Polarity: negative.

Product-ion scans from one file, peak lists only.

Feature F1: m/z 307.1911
data <- data.frame(mass_to_charge = c(119.048, 183.011, 183.141, 201.093, 211.169, 229.124, 239.201, 241.124, 257.247, 259.164),
  height = c(5, 45, 5, 5, 15, 4, 100, 2, 5, 5))

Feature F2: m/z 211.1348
data <- data.frame(mass_to_charge = c(116.938),
  height = c(100))

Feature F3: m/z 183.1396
data <- data.frame(mass_to_charge = c(100.606),
  height = c(100))

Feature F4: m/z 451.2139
data <- data.frame(mass_to_charge = c(111.078, 122.044, 124.020, 128.043, 134.042, 135.049, 137.026, 146.025, 147.044, 148.175, 149.024, 149.098, 150.036, 157.020, 161.035, 163.041, 177.060, 185.086, 199.048, 204.019, 212.051, 224.066, 224.935, 226.082, 228.077, 239.105, 245.029, 253.104),
  height = c(27, 24, 25, 34, 43, 50, 23, 24, 40, 42, 65, 100, 62, 20, 27, 52, 56, 25, 53, 40, 36, 24, 29, 68, 21, 30, 22, 40))

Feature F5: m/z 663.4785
data <- data.frame(mass_to_charge = c(134.051, 153.003, 171.101, 177.160, 182.123, 183.140, 185.115, 187.103, 211.141, 214.139, 231.214, 235.172, 265.226, 275.204, 289.265, 293.211, 315.209, 326.156, 351.148, 420.207, 488.216, 504.214),
  height = c(5, 9, 28, 8, 6, 63, 7, 10, 15, 10, 11, 7, 8, 94, 5, 100, 9, 20, 12, 12, 5, 11))

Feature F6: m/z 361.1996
data <- data.frame(mass_to_charge = c(121.073, 167.107, 171.079, 171.109, 177.139, 177.177, 181.122, 182.141, 183.142, 195.133, 195.153, 201.093, 203.110, 204.077, 205.126, 223.125, 223.165, 233.165, 235.173, 237.191, 247.172, 254.036, 255.739, 257.248, 275.170, 275.209, 275.758, 352.351),
  height = c(13, 12, 18, 100, 13, 9, 11, 14, 41, 11, 19, 29, 17, 9, 16, 9, 11, 15, 21, 9, 19, 11, 8, 25, 11, 18, 16, 9))

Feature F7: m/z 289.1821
data <- data.frame(mass_to_charge = c(149.097),
  height = c(100))

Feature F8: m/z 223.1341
data <- data.frame(mass_to_charge = c(145.446, 173.786, 179.122, 212.519),
  height = c(28, 100, 19, 30))

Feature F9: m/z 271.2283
data <- data.frame(mass_to_charge = c(221.334, 239.464, 251.329, 260.812),
  height = c(100, 83, 38, 58))

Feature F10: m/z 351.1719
data <- data.frame(mass_to_charge = c(130.961, 193.090),
  height = c(100, 62))

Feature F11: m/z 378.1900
data <- data.frame(mass_to_charge = c(119.058, 127.987, 135.065, 153.008, 153.050, 153.129, 179.047, 181.115, 181.139, 183.012, 183.143, 189.861, 191.035, 197.058, 199.135, 204.001, 225.072, 238.087, 262.326, 268.760, 272.185, 276.176, 277.181, 278.743, 296.105, 296.355, 313.188, 374.725),
  height = c(51, 21, 22, 45, 11, 30, 30, 27, 58, 100, 12, 20, 18, 46, 50, 21, 16, 26, 12, 21, 15, 26, 79, 15, 29, 17, 15, 12))

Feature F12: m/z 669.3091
data <- data.frame(mass_to_charge = c(127.005, 152.997, 225.072, 255.235, 277.221, 293.229, 303.250, 548.234, 566.154, 582.331),
  height = c(5, 15, 4, 29, 100, 4, 18, 9, 7, 6))

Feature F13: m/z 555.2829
data <- data.frame(mass_to_charge = c(101.022, 106.982, 122.978, 125.031, 127.038, 134.977, 136.998, 148.996, 150.994, 152.993, 164.988, 166.986, 188.985, 206.998, 225.010, 253.100, 255.234, 269.213, 269.260, 277.219, 287.224, 299.050, 555.288),
  height = c(5, 9, 11, 12, 3, 25, 7, 40, 2, 36, 59, 3, 3, 22, 100, 2, 48, 5, 3, 97, 23, 35, 70))

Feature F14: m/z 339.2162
data <- data.frame(mass_to_charge = c(136.600, 245.186, 271.228),
  height = c(69, 71, 100))

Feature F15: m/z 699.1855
data <- data.frame(mass_to_charge = c(119.051, 129.019, 135.046, 161.028, 163.041, 177.044, 179.037, 195.051),
  height = c(5, 20, 7, 2, 16, 4, 4, 100))

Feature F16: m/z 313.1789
data <- data.frame(mass_to_charge = c(120.060, 120.089, 135.084, 141.087, 157.102, 160.121, 165.098, 183.012, 184.014, 184.983, 185.007, 187.158, 188.163, 189.176, 197.015, 201.173, 215.137, 217.062, 226.102, 227.108, 236.091, 241.122, 245.199, 255.136, 265.747, 299.928),
  height = c(11, 17, 12, 6, 15, 7, 9, 54, 100, 17, 52, 33, 16, 17, 11, 24, 16, 14, 15, 19, 14, 15, 61, 9, 9, 15))

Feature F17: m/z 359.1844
data <- data.frame(mass_to_charge = c(104.064, 109.076, 129.079, 187.163, 189.159, 228.109, 231.930, 235.173, 245.187, 293.191, 328.914),
  height = c(45, 57, 39, 100, 41, 32, 30, 21, 50, 25, 58))

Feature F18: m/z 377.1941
data <- data.frame(mass_to_charge = c(116.936, 155.108, 171.106, 175.098, 183.108, 217.171, 223.797, 235.173, 240.993, 243.190, 245.193, 276.089),
  height = c(33, 50, 44, 55, 100, 93, 30, 38, 50, 50, 37, 37))

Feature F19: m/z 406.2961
data <- data.frame(mass_to_charge = c(130.085, 156.659, 284.092),
  height = c(100, 10, 11))

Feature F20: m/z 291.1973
data <- data.frame(mass_to_charge = c(121.103, 123.085, 124.090, 125.102, 131.836, 145.103, 164.050, 166.003, 177.811, 185.119, 187.064, 217.171, 223.892, 233.201, 233.926, 257.149, 269.175, 275.103, 280.004),
  height = c(100, 74, 37, 32, 43, 49, 40, 46, 57, 36, 35, 67, 45, 54, 46, 49, 35, 36, 45))

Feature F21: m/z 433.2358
data <- data.frame(mass_to_charge = c(116.931, 150.984, 152.997, 171.007, 171.107, 279.235, 293.296, 300.828),
  height = c(30, 6, 100, 3, 3, 3, 3, 2))

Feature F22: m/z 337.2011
data <- data.frame(mass_to_charge = c(253.110),
  height = c(100))

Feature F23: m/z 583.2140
data <- data.frame(mass_to_charge = c(119.048, 125.023, 141.114, 147.072, 152.016, 153.024, 153.094, 163.038, 181.016, 185.027, 192.066, 194.049, 213.020, 218.105, 254.078, 285.066, 301.086, 442.374),
  height = c(53, 25, 53, 29, 88, 100, 65, 49, 24, 62, 36, 29, 42, 42, 35, 25, 34, 42))

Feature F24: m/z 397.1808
data <- data.frame(mass_to_charge = c(253.223),
  height = c(100))

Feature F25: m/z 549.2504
data <- data.frame(mass_to_charge = c(152.996, 171.009, 227.036, 245.043, 253.220, 255.237, 279.243),
  height = c(80, 11, 3, 29, 5, 100, 3))

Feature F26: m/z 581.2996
data <- data.frame(mass_to_charge = c(121.030, 153.001, 161.028, 165.024, 182.046, 189.083, 198.046, 225.974, 227.049, 254.025, 255.238, 267.237, 269.048, 269.248, 277.229, 282.023, 283.027, 284.035, 297.042, 298.047, 299.059, 335.103, 538.158, 556.707),
  height = c(100, 13, 2, 3, 7, 2, 4, 4, 5, 18, 5, 2, 23, 19, 4, 9, 5, 31, 9, 9, 33, 5, 3, 2))

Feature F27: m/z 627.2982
data <- data.frame(mass_to_charge = c(116.929, 126.947, 153.003, 154.948, 170.945, 277.219, 452.151, 464.195, 480.137, 481.155, 493.154, 494.154, 495.171, 507.145, 507.217, 508.174, 521.152, 522.162, 523.219, 533.183, 535.159, 536.168, 540.170, 541.163, 551.199, 567.177),
  height = c(23, 4, 3, 3, 2, 3, 3, 8, 7, 37, 3, 8, 85, 3, 2, 33, 2, 19, 2, 2, 8, 13, 17, 6, 100, 4))

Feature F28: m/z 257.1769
data <- data.frame(mass_to_charge = c(151.382),
  height = c(100))

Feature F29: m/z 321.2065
data <- data.frame(mass_to_charge = c(119.049, 183.001, 197.027, 225.178, 250.195, 253.222, 263.248, 271.162),
  height = c(17, 60, 14, 17, 29, 100, 13, 10))

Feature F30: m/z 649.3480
data <- data.frame(mass_to_charge = c(113.024, 147.093, 152.992, 210.133, 255.089, 255.239, 261.237, 263.227, 275.197, 276.250, 279.233, 293.259, 295.228, 353.187, 357.146, 381.155),
  height = c(7, 5, 6, 4, 3, 5, 7, 3, 6, 5, 100, 25, 20, 4, 8, 3))

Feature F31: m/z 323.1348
data <- data.frame(mass_to_charge = c(100.043, 103.052, 108.022, 116.057, 116.914, 117.038, 119.049, 124.001, 125.009, 133.017, 135.060, 137.071, 143.151, 145.031, 147.046, 148.010, 148.062, 149.038, 150.036, 159.062, 164.072, 165.097, 168.041, 179.064, 194.954, 204.064, 277.091, 287.302),
  height = c(2, 2, 6, 3, 3, 20, 100, 3, 3, 4, 5, 2, 3, 11, 31, 3, 5, 3, 7, 2, 8, 10, 3, 3, 3, 3, 3, 3))

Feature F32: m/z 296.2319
data <- data.frame(mass_to_charge = c(121.328, 197.285),
  height = c(63, 100))

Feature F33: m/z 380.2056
data <- data.frame(mass_to_charge = c(113.098, 130.089, 151.092, 153.138, 197.021, 205.111, 227.186, 228.070, 233.204, 253.875, 263.185, 277.152, 277.172, 277.200, 283.039, 329.136, 368.237),
  height = c(20, 12, 30, 21, 21, 20, 31, 20, 21, 23, 15, 36, 100, 23, 23, 17, 15))

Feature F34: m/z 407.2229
data <- data.frame(mass_to_charge = c(138.921, 150.982, 152.996, 171.002, 200.963, 255.238, 337.199),
  height = c(3, 4, 100, 4, 2, 4, 2))

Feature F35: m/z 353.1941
data <- data.frame(mass_to_charge = c(353.202),
  height = c(100))

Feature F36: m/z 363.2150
data <- data.frame(mass_to_charge = c(113.103, 141.098, 149.875, 154.032, 155.121, 159.084, 161.106, 171.104, 177.136, 191.215, 195.143, 210.759, 217.133, 226.970, 249.227, 275.204, 277.220, 277.257, 287.046, 289.843, 293.202, 295.230, 295.250, 296.242, 298.172, 314.850, 341.310, 348.714),
  height = c(6, 4, 5, 4, 5, 5, 4, 85, 5, 4, 30, 4, 6, 9, 13, 5, 100, 14, 5, 4, 5, 13, 5, 5, 4, 4, 4, 5))

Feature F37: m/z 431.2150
data <- data.frame(mass_to_charge = c(114.934, 116.932, 150.981, 152.997, 171.105, 201.093, 233.231, 275.219, 277.215, 279.224, 295.228),
  height = c(6, 59, 4, 100, 36, 3, 4, 3, 40, 7, 10))

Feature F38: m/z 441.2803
data <- data.frame(mass_to_charge = c(106.043, 149.043, 163.198, 185.014, 185.066, 209.172, 221.107, 232.857, 233.231, 277.216, 349.236),
  height = c(4, 4, 4, 4, 4, 3, 10, 4, 6, 100, 3))

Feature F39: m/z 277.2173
data <- data.frame(mass_to_charge = c(104.998, 107.105, 121.033, 133.148, 151.049, 154.150, 159.067, 187.117, 187.906, 211.952, 222.089, 224.929, 240.947, 243.882, 248.149, 262.240),
  height = c(8, 8, 9, 14, 100, 18, 11, 8, 7, 18, 12, 12, 9, 59, 10, 20))

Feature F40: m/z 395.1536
data <- data.frame(mass_to_charge = c(100.936, 116.931, 122.973, 139.119, 179.006, 198.993, 232.258, 245.195, 268.023, 294.254),
  height = c(22, 100, 4, 7, 10, 5, 4, 5, 15, 3))

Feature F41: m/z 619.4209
data <- data.frame(mass_to_charge = c(116.931, 153.002, 168.941, 171.109, 181.132, 185.127, 193.938, 195.155, 212.150, 224.772, 227.035, 245.056, 247.060, 253.214, 255.233, 398.155, 457.235, 471.119, 483.272, 490.207, 555.292),
  height = c(18, 16, 3, 3, 2, 2, 5, 4, 5, 5, 2, 4, 4, 4, 100, 3, 4, 5, 4, 3, 14))

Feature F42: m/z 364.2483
data <- data.frame(mass_to_charge = c(104.040, 130.103, 134.078, 150.100, 175.177, 177.804, 185.781, 214.126, 227.049, 235.251, 239.781, 241.095, 259.817, 281.162, 291.027, 301.275, 302.260, 345.141, 355.817),
  height = c(34, 36, 83, 100, 68, 45, 37, 49, 29, 59, 38, 45, 30, 48, 25, 85, 50, 26, 46))

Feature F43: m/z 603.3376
data <- data.frame(mass_to_charge = c(153.002, 279.236),
  height = c(4, 100))

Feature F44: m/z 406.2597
data <- data.frame(mass_to_charge = c(102.058, 128.038, 130.092, 150.980, 152.996, 234.016, 255.237, 271.235, 315.206),
  height = c(11, 18, 8, 8, 100, 3, 12, 4, 5))

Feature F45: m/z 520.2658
data <- data.frame(mass_to_charge = c(140.011, 152.992, 196.039, 255.235, 277.219),
  height = c(4, 4, 6, 100, 6))

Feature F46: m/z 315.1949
data <- data.frame(mass_to_charge = c(121.066, 134.973, 139.083, 177.137, 195.135, 201.006, 202.999, 215.106, 220.193, 247.211, 309.754),
  height = c(50, 24, 56, 29, 38, 42, 38, 29, 47, 100, 55))

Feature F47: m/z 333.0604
data <- data.frame(mass_to_charge = c(153.000, 191.092, 197.131, 209.182, 216.908),
  height = c(89, 87, 100, 95, 92))

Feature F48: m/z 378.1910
data <- data.frame(mass_to_charge = c(183.102, 228.112, 247.178),
  height = c(100, 42, 58))

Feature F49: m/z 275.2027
data <- data.frame(mass_to_charge = c(124.088),
  height = c(100))

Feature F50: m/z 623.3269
data <- data.frame(mass_to_charge = c(101.023, 113.025, 134.979, 143.037, 152.997, 164.995, 213.111, 225.007, 241.231, 249.230, 253.218, 255.233, 269.221, 277.220, 287.225, 341.119, 433.129, 448.154, 463.170, 479.196, 489.248, 491.171, 501.229, 506.196, 518.208, 555.290, 556.276, 557.459),
  height = c(10, 17, 7, 5, 15, 11, 5, 5, 5, 7, 62, 22, 8, 18, 100, 14, 6, 9, 6, 10, 10, 21, 6, 8, 12, 8, 6, 5))

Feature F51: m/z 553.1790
data <- data.frame(mass_to_charge = c(108.026, 111.019, 117.037, 119.053, 130.088, 133.068, 141.032, 145.033, 151.038, 157.019, 161.063, 163.042, 166.066, 167.033, 185.022, 187.041, 193.047, 197.174, 199.031, 203.086, 211.060, 228.077, 250.085, 267.039, 271.106, 276.096, 310.116, 327.067),
  height = c(11, 13, 14, 60, 13, 11, 15, 83, 100, 16, 12, 96, 11, 26, 44, 28, 16, 12, 26, 20, 17, 9, 12, 21, 14, 8, 12, 12))
